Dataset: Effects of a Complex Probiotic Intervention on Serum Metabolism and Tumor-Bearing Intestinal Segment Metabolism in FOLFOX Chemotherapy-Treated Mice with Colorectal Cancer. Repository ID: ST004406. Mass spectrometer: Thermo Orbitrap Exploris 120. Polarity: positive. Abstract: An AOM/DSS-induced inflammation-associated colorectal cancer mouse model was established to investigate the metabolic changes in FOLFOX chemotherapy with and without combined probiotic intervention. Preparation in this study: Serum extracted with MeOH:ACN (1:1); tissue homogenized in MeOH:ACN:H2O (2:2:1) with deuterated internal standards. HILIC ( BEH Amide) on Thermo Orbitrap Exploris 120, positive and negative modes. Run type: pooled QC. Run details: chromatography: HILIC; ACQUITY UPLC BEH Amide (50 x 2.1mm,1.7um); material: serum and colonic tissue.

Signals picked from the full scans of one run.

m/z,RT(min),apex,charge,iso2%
626.314,2.84,2.4e5,-,-
314.136,2.85,1.5e6,-,-
523.048,2.85,1.5e6,1,-
330.010,2.85,1.3e6,-,-
276.101,2.85,9.7e5,-,-
148.097,2.85,9.0e5,-,-
288.983,2.85,7.7e5,-,-
868.174,2.85,4.7e5,-,-
898.083,2.85,3.5e5,1,-
585.549,2.85,3.2e5,1,-
131.094,2.85,3.2e5,-,-
361.244,2.85,2.7e5,-,-
90.091,2.85,2.6e5,-,-
593.534,2.85,2.5e5,-,-
316.029,2.85,2.5e5,-,-
711.563,2.85,2.4e5,-,-
493.130,2.86,3.3e6,1,13
243.101,2.86,3.1e6,-,-
398.033,2.86,1.5e6,-,-
618.145,2.86,1.3e6,-,-
246.022,2.86,1.2e6,-,-
743.159,2.86,9.0e5,-,-
143.118,2.86,7.5e5,-,-
273.006,2.86,6.7e5,1,16
147.113,2.86,6.6e5,-,-
325.162,2.86,5.4e5,-,-
383.068,2.86,3.4e5,-,-
204.995,2.87,1.7e6,-,-
265.070,2.87,1.2e6,1,15
219.097,2.87,5.2e5,-,-
102.037,2.87,5.0e5,-,-
200.077,2.87,4.8e5,-,-
241.103,2.87,4.3e5,-,-
390.085,2.87,4.1e5,-,-
200.023,2.88,7.6e5,-,-
233.113,2.88,5.4e5,-,-
264.101,2.88,4.9e5,-,-
352.124,2.88,4.4e5,-,-
98.975,2.88,4.3e5,-,-
310.965,2.88,3.6e5,-,-
420.000,2.88,3.1e5,-,-
222.059,2.88,3.1e5,-,-
287.052,2.88,2.7e5,-,-
294.988,2.88,2.5e5,-,-
278.117,2.90,1.5e6,-,-
237.181,2.90,1.0e6,-,-
223.031,2.90,3.8e5,-,-
371.229,2.90,3.1e5,-,-
420.018,2.90,2.8e5,-,-
435.977,2.90,2.5e5,-,-
200.176,2.90,2.5e5,-,-
165.054,2.91,2.9e6,-,-
274.187,2.91,2.2e6,-,-
162.112,2.91,1.2e6,-,-
136.076,2.91,1.2e6,-,-
310.140,2.91,1.1e6,-,-
329.065,2.91,1.0e6,-,-
169.986,2.91,9.2e5,-,-
232.154,2.91,7.6e5,-,-
316.187,2.91,7.6e5,-,-
345.043,2.91,6.8e5,-,-
184.045,2.91,6.4e5,-,-
101.107,2.91,6.1e5,-,-
307.096,2.91,6.0e5,-,-
557.125,2.91,6.0e5,-,-
454.080,2.91,5.2e5,-,-
371.265,2.91,4.1e5,-,-
274.274,2.91,3.2e5,-,-
272.161,2.91,3.0e5,-,-
119.118,2.92,3.6e6,1,-
299.119,2.92,1.7e6,-,-
106.086,2.92,1.1e6,-,-
315.093,2.92,9.6e5,-,-
147.044,2.92,8.9e5,-,-
264.071,2.92,8.3e5,-,-
188.128,2.92,7.8e5,-,-
433.248,2.92,7.4e5,-,-
164.109,2.92,5.8e5,-,-
419.107,2.92,5.4e5,-,-
185.960,2.92,4.5e5,-,-
280.049,2.92,3.7e5,-,-
286.053,2.92,3.3e5,-,-
225.207,2.92,2.6e5,-,-
174.112,2.92,2.4e5,-,-
226.045,2.92,2.3e5,-,-
276.180,2.93,3.4e6,-,-
141.066,2.93,1.6e6,-,-
145.133,2.93,1.4e6,-,-
129.113,2.93,1.0e6,-,-
309.138,2.93,9.6e5,-,-
318.191,2.93,8.3e5,-,-
168.025,2.93,3.0e5,-,-
274.049,2.94,1.1e6,-,-
161.128,2.94,7.0e5,-,-
287.117,2.94,4.3e5,-,-
102.094,2.94,3.8e5,-,-
299.069,2.94,3.0e5,-,-
246.145,2.95,1.5e6,-,-
313.057,2.95,6.8e5,-,-
284.100,2.95,6.7e5,-,-
342.238,2.95,5.6e5,-,-
305.207,2.96,3.3e6,-,-
323.218,2.96,3.3e6,-,-
226.105,2.96,3.1e6,-,-
214.039,2.96,2.5e6,-,-
85.030,2.96,2.5e6,-,-
198.061,2.96,2.1e6,-,-
145.049,2.96,1.9e6,-,-
239.087,2.96,1.6e6,-,-
85.028,2.96,1.4e6,-,-
296.124,2.96,1.3e6,-,-
255.065,2.96,1.2e6,-,-
144.102,2.96,9.6e5,-,-
100.113,2.96,8.9e5,-,-
158.012,2.96,8.8e5,-,-
360.249,2.96,7.4e5,-,-
286.113,2.96,7.3e5,-,-
117.068,2.96,7.1e5,-,-
329.032,2.96,7.1e5,-,-
200.103,2.96,5.7e5,-,-
347.192,2.96,3.7e5,-,-
85.027,2.96,3.3e5,-,-
275.190,2.96,3.2e5,-,-
143.035,2.96,2.8e5,-,-
323.039,2.97,3.3e6,-,-
307.064,2.97,6.5e5,-,-
189.179,2.97,4.5e5,-,-
245.124,2.97,3.7e5,-,-
201.934,2.99,5.2e5,-,-
134.117,2.99,4.6e5,-,-
278.951,3.00,3.2e6,1,29
119.118,3.00,2.9e6,-,-
160.901,3.00,2.7e6,-,-
146.165,3.00,2.0e6,-,-
370.754,3.00,1.1e6,-,-
196.952,3.00,5.2e5,-,-
195.881,3.00,5.1e5,-,-
350.896,3.00,4.4e5,-,-
120.966,3.00,4.2e5,-,-
140.047,3.01,3.2e6,-,-
376.929,3.01,2.8e6,1,31
218.943,3.01,2.2e6,-,-
294.929,3.01,1.9e6,-,-
289.959,3.01,1.4e6,-,-
183.005,3.01,1.2e6,-,-
156.042,3.01,1.1e6,-,-
193.998,3.01,8.8e5,-,-
139.914,3.01,7.9e5,-,-
389.934,3.01,6.1e5,-,-
274.909,3.01,5.2e5,-,-
356.855,3.01,5.1e5,-,-
279.110,3.01,4.9e5,-,-
112.896,3.01,4.7e5,-,-
427.871,3.01,4.3e5,-,-
189.967,3.01,4.1e5,-,-
193.961,3.01,3.7e5,-,-
220.941,3.01,3.7e5,-,-
766.721,3.02,3.1e6,1,-
316.920,3.02,3.0e6,1,22
414.897,3.02,1.9e6,-,-
387.936,3.02,1.8e6,-,-
392.906,3.02,1.6e6,1,19
438.033,3.02,1.3e6,-,-
474.906,3.02,1.0e6,1,43
485.913,3.02,1.0e6,-,-
122.924,3.02,8.2e5,-,-
572.882,3.02,7.9e5,1,-
490.883,3.02,6.9e5,-,-
583.890,3.02,6.6e5,-,-
342.054,3.02,5.1e5,-,-
454.832,3.02,5.1e5,-,-
552.809,3.02,2.6e5,-,-
375.803,3.02,2.5e5,-,-
824.778,3.03,3.2e6,-,-
532.845,3.03,3.0e6,-,-
962.682,3.03,2.9e6,-,-
584.814,3.03,2.9e6,1,45
434.867,3.03,2.9e6,-,-
960.691,3.03,2.2e6,-,-
668.737,3.03,2.0e6,1,51
318.878,3.03,1.9e6,-,-
866.690,3.03,1.7e6,-,-
964.664,3.03,1.5e6,-,-
388.860,3.03,1.4e6,-,-
512.874,3.03,1.3e6,-,-
474.803,3.03,1.0e6,-,-
608.718,3.03,9.6e5,-,-
804.671,3.03,9.4e5,-,-
526.772,3.03,9.2e5,-,-
1062.639,3.03,8.5e5,-,-
836.674,3.03,8.0e5,-,-
220.901,3.03,7.9e5,-,-
610.851,3.03,7.4e5,-,-
786.694,3.03,7.3e5,-,-
514.833,3.03,7.1e5,-,-
432.851,3.03,6.5e5,-,-
166.950,3.03,6.4e5,-,-
737.706,3.03,6.4e5,-,-
237.892,3.03,5.6e5,-,-
1064.623,3.03,5.5e5,-,-
320.876,3.03,5.5e5,-,-
610.721,3.03,5.4e5,-,-
612.815,3.03,4.6e5,-,-
935.642,3.03,4.6e5,-,-
650.786,3.03,4.6e5,-,-
490.833,3.03,4.6e5,-,-
416.855,3.03,4.5e5,-,-
433.845,3.03,4.4e5,-,-
514.871,3.03,4.2e5,-,-
335.867,3.03,4.1e5,-,-
416.895,3.03,4.0e5,-,-
638.736,3.03,4.0e5,-,-
708.827,3.03,3.9e5,-,-
688.715,3.03,3.8e5,-,-
588.860,3.03,3.7e5,-,-
516.832,3.03,3.7e5,-,-
710.792,3.03,3.3e5,-,-
208.013,3.03,2.9e5,-,-
670.859,3.03,2.8e5,-,-
614.812,3.03,2.7e5,-,-
308.850,3.03,2.4e5,-,-
238.913,3.04,2.6e6,-,-
192.906,3.04,2.6e6,-,-
532.805,3.04,1.7e6,-,-
334.873,3.04,1.3e6,-,-
140.936,3.04,1.2e6,-,-
376.825,3.04,1.1e6,-,-
624.750,3.04,8.3e5,-,-
728.760,3.04,8.0e5,-,-
787.685,3.04,7.8e5,-,-
378.842,3.04,7.2e5,-,-
966.646,3.04,6.8e5,-,-
194.905,3.04,6.7e5,-,-
706.695,3.04,6.6e5,-,-
534.805,3.04,6.4e5,-,-
672.718,3.04,6.2e5,-,-
722.728,3.04,5.9e5,-,-
294.879,3.04,5.7e5,-,-
390.858,3.04,4.8e5,-,-
837.665,3.04,4.5e5,-,-
212.068,3.04,3.9e5,-,-
985.625,3.04,3.6e5,-,-
385.184,3.04,3.3e5,-,-
334.919,3.04,3.3e5,-,-
756.679,3.04,3.2e5,-,-
887.641,3.04,3.0e5,-,-
476.782,3.04,2.8e5,-,-
472.785,3.05,3.2e6,1,45
630.782,3.05,2.9e6,1,36
428.796,3.05,2.6e6,-,-
180.871,3.05,2.3e6,-,-
768.700,3.05,1.7e6,1,-
570.760,3.05,1.1e6,1,48
510.741,3.05,9.6e5,-,-
806.653,3.05,9.2e5,-,-
670.717,3.05,8.9e5,-,-
808.636,3.05,8.4e5,-,-
182.888,3.05,7.3e5,-,-
634.765,3.05,6.2e5,-,-
280.865,3.05,5.8e5,-,-
276.850,3.05,5.7e5,-,-
376.807,3.05,4.7e5,-,-
730.744,3.05,4.2e5,-,-
380.839,3.05,3.8e5,-,-
906.617,3.05,3.4e5,-,-
282.862,3.05,3.0e5,-,-
574.880,3.05,2.9e5,-,-
432.792,3.05,2.6e5,-,-
412.764,3.06,2.9e6,-,-
338.076,3.06,2.4e6,-,-
86.909,3.06,2.1e6,-,-
274.852,3.06,1.8e6,-,-
414.762,3.06,1.3e6,-,-
632.761,3.06,1.3e6,-,-
474.764,3.06,1.3e6,-,-
374.809,3.06,1.3e6,-,-
634.738,3.06,7.4e5,-,-
672.696,3.06,7.1e5,-,-
534.783,3.06,6.1e5,-,-
222.823,3.06,6.0e5,-,-
476.763,3.06,5.6e5,-,-
572.739,3.06,5.4e5,-,-
772.662,3.06,4.8e5,-,-
574.718,3.06,4.5e5,-,-
334.814,3.06,3.8e5,-,-
224.821,3.06,3.8e5,-,-
246.156,3.06,3.7e5,-,-
184.885,3.06,3.2e5,-,-
98.926,3.06,2.9e5,-,-
336.852,3.06,2.8e5,-,-
636.719,3.07,5.7e5,-,-
674.675,3.07,4.7e5,-,-
284.064,3.07,4.6e5,-,-
138.919,3.07,3.8e5,-,-
338.832,3.07,3.5e5,-,-
536.763,3.07,3.3e5,-,-
512.720,3.07,2.8e5,-,-
203.982,3.07,2.4e5,-,-
232.842,3.09,3.1e6,-,-
370.754,3.09,2.4e6,-,-
414.743,3.09,1.6e6,-,-
476.744,3.09,1.4e6,-,-
376.788,3.09,1.2e6,-,-
276.831,3.09,9.7e5,-,-
372.752,3.09,9.4e5,-,-
234.840,3.09,8.5e5,-,-
416.742,3.09,7.5e5,-,-
318.783,3.09,4.4e5,-,-
538.743,3.09,4.1e5,-,-
876.569,3.09,4.1e5,1,81
378.786,3.09,3.8e5,-,-
278.829,3.09,3.2e5,-,-
454.698,3.09,2.9e5,-,-
438.788,3.09,2.5e5,-,-
638.699,3.10,1.5e6,1,61
129.113,3.10,8.7e5,-,-
174.123,3.10,8.6e5,-,-
514.699,3.10,7.5e5,-,-
478.742,3.10,6.7e5,-,-
120.107,3.10,6.5e5,-,-
452.699,3.10,5.4e5,-,-
738.654,3.10,5.0e5,1,60
161.092,3.10,4.7e5,-,-
516.698,3.10,4.0e5,-,-
776.610,3.10,3.9e5,1,99
120.048,3.10,2.6e5,-,-
260.171,3.11,2.5e6,1,9
162.112,3.11,1.5e6,-,-
576.699,3.11,9.6e5,1,56
676.653,3.11,9.1e5,1,65
838.612,3.11,4.0e5,-,-
227.031,3.11,3.6e5,-,-
477.739,3.11,2.8e5,-,-
614.653,3.11,2.7e5,1,73
840.611,3.11,2.5e5,1,-
415.738,3.12,4.9e5,-,-
170.117,3.12,4.2e5,-,-
85.028,3.12,4.1e5,-,-
85.030,3.12,3.3e5,-,-
191.102,3.12,3.3e5,-,-
354.780,3.12,2.9e5,-,-
300.811,3.12,2.5e5,-,-
218.138,3.13,3.6e6,1,-
114.031,3.13,2.3e6,-,-
74.096,3.13,7.0e5,-,-
256.082,3.13,3.3e5,-,-
122.082,3.14,8.9e5,-,-
333.793,3.14,3.8e5,-,-
161.198,3.14,2.8e5,-,-
167.244,3.15,2.7e6,-,-
83.120,3.15,1.2e6,-,-
170.254,3.15,6.3e5,-,-
130.086,3.15,5.5e5,-,-
142.035,3.15,2.6e5,-,-
107.114,3.15,2.6e5,-,-
177.087,3.16,9.0e5,-,-
298.813,3.16,7.9e5,-,-
252.999,3.16,3.1e5,-,-
146.081,3.17,8.4e5,-,-
120.096,3.17,3.2e5,-,-
277.826,3.17,2.7e5,-,-
196.097,3.19,1.2e6,-,-
131.118,3.19,1.1e6,-,-
186.112,3.19,3.7e5,-,-
117.102,3.19,3.4e5,-,-
184.090,3.20,1.9e6,1,-
70.065,3.20,1.5e6,1,-
112.087,3.20,1.4e6,1,11
201.117,3.20,1.1e6,1,-
181.028,3.20,8.9e5,1,-
302.218,3.20,6.7e5,-,-
228.080,3.20,6.5e5,-,-
212.091,3.20,5.7e5,-,-
149.046,3.20,5.6e5,-,-
285.119,3.20,5.6e5,-,-
332.031,3.20,4.5e5,-,-
150.038,3.20,4.3e5,-,-
216.868,3.20,4.2e5,-,-
229.155,3.20,3.3e5,-,-
276.065,3.20,3.0e5,-,-
200.176,3.20,2.9e5,-,-
121.099,3.20,2.7e5,-,-
120.066,3.20,2.7e5,-,-
146.165,3.21,3.5e6,1,-
148.097,3.21,2.6e6,1,-
283.062,3.21,2.4e6,1,10
83.060,3.21,2.1e6,1,-
198.076,3.21,1.5e6,-,-
317.193,3.21,1.5e6,1,-
140.002,3.21,1.0e6,-,-
75.055,3.21,8.7e5,-,-
199.119,3.21,8.2e5,-,-
205.118,3.21,6.9e5,-,-
127.097,3.21,4.9e5,-,-
99.092,3.21,3.5e5,-,-
157.097,3.21,3.4e5,-,-
378.081,3.21,3.4e5,-,-
144.102,3.21,3.0e5,-,-
168.077,3.21,2.6e5,-,-
122.106,3.21,2.6e5,-,-
